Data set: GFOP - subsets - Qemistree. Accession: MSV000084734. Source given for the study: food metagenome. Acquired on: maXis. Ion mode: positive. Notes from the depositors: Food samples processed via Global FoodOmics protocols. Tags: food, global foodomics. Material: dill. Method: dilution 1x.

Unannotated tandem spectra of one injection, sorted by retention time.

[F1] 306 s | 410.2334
180.0793 : 2; 195.1054 : 3; 258.1679 : 3; 306.1866 : 11; 324.1929 : 30; 325.1996 : 11; 410.2320 : 100

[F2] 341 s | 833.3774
445.2741 : 2; 833.3795 : 100

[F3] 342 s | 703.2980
138.0905 : 12; 166.0856 : 26; 442.1395 : 5; 460.1506 : 100; 461.1544 : 28; 478.1609 : 5; 492.1766 : 26; 493.1815 : 8;
625.2264 : 13; 626.2314 : 6

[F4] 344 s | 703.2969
138.0907 : 17; 166.0863 : 33; 442.1406 : 7; 460.1505 : 100; 461.1526 : 28; 462.1553 : 6; 478.1592 : 7; 492.1763 : 26;
493.1789 : 9; 625.2270 : 11

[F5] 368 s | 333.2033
97.0988 : 5; 124.1097 : 5; 126.1006 : 5; 136.0504 : 11; 149.0619 : 6; 333.2023 : 100

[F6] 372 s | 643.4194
333.2037 : 100; 334.2067 : 20; 335.2186 : 24; 336.2231 : 4

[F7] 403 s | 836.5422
146.9812 : 15; 337.2740 : 7; 359.2567 : 3; 483.2489 : 46; 484.2519 : 12; 542.3218 : 100; 543.3248 : 29; 544.3291 : 5

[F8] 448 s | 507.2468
124.9382 : 8; 170.9798 : 51; 183.0402 : 10; 201.0509 : 9; 227.0061 : 11; 313.2739 : 10; 337.2732 : 33; 338.2755 : 8;
461.2051 : 21; 507.2454 : 100

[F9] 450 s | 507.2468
124.9367 : 13; 127.0176 : 10; 155.0100 : 17; 170.9790 : 43; 183.0420 : 22; 324.3269 : 24; 337.2733 : 61; 338.2721 : 14;
461.2033 : 33; 507.2484 : 100

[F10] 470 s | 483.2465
127.0148 : 14; 148.9956 : 8; 155.0117 : 8; 170.9793 : 49; 183.0412 : 26; 313.2740 : 60; 314.2792 : 11; 437.2000 : 52;
438.2025 : 10; 483.2447 : 100

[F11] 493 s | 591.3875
151.1124 : 100; 152.1157 : 17; 169.1220 : 46; 170.1214 : 6; 591.3848 : 5

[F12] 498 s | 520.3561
184.0704 : 100; 307.1080 : 87; 363.1685 : 89; 364.1766 : 39

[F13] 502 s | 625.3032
393.9696 : 2; 413.9762 : 2; 455.9861 : 2; 475.9943 : 3; 477.9890 : 5; 540.0059 : 11; 558.0166 : 4; 622.0284 : 100;
623.0310 : 25; 625.3016 : 4

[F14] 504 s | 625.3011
393.9699 : 3; 475.9934 : 3; 477.9890 : 5; 540.0067 : 12; 541.0085 : 2; 558.0151 : 4; 622.0285 : 100; 623.0323 : 28

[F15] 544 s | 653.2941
494.2660 : 4; 503.2409 : 3; 521.2460 : 5; 565.2446 : 100; 566.2507 : 38; 567.2547 : 7; 594.2736 : 6; 595.2722 : 3;
607.2555 : 9; 653.2964 : 63

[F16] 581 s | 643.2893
148.9966 : 2; 519.3610 : 2; 519.4075 : 2; 539.1952 : 1; 643.2896 : 100

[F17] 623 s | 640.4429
203.0512 : 6; 640.4423 : 100

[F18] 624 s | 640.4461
284.8136 : 8; 640.4467 : 100

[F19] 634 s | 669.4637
190.9017 : 5; 261.2243 : 4; 282.2766 : 5; 284.8165 : 7; 573.4904 : 24; 574.5001 : 8; 622.0261 : 24; 623.0162 : 4;
652.6251 : 5; 669.4672 : 100

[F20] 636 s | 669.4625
573.4835 : 19; 574.4883 : 10; 575.5031 : 5; 622.0316 : 12; 623.0287 : 7; 669.4620 : 100

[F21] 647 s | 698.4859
148.9995 : 11; 263.2384 : 9; 313.2747 : 8; 551.5056 : 8; 573.4854 : 10; 575.5027 : 51; 576.5103 : 20; 577.5160 : 11;
599.5025 : 18; 698.4849 : 100

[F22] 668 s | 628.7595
467.3150 : 5; 628.7592 : 100

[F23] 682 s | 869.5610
591.2620 : 36; 592.2641 : 14; 593.2727 : 2; 869.5579 : 100

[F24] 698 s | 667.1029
622.0372 : 11; 652.4385 : 9; 667.1031 : 100

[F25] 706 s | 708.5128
439.1992 : 9; 495.2654 : 66; 496.2701 : 26; 551.3301 : 92; 552.3325 : 32; 607.3924 : 100; 608.3976 : 40; 609.3920 : 10;
663.4530 : 92; 664.4565 : 49

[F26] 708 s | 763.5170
101.0443 : 6; 101.0708 : 100; 195.0039 : 23; 573.4927 : 5

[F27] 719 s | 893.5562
539.2417 : 100; 540.2437 : 38; 541.2489 : 7; 583.2313 : 5; 614.2484 : 4; 615.2576 : 27; 616.2614 : 11; 893.5534 : 42

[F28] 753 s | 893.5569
539.2424 : 100; 540.1859 : 4; 540.2438 : 39; 541.2474 : 9; 583.2290 : 8; 614.2547 : 6; 615.2569 : 57; 616.2618 : 20;
617.2615 : 5; 893.5524 : 75

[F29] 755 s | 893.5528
539.2415 : 100; 540.2452 : 40; 541.2491 : 6; 583.2305 : 5; 584.2294 : 2; 614.2437 : 3; 615.2575 : 50; 616.2632 : 17;
617.2607 : 4; 893.5541 : 77
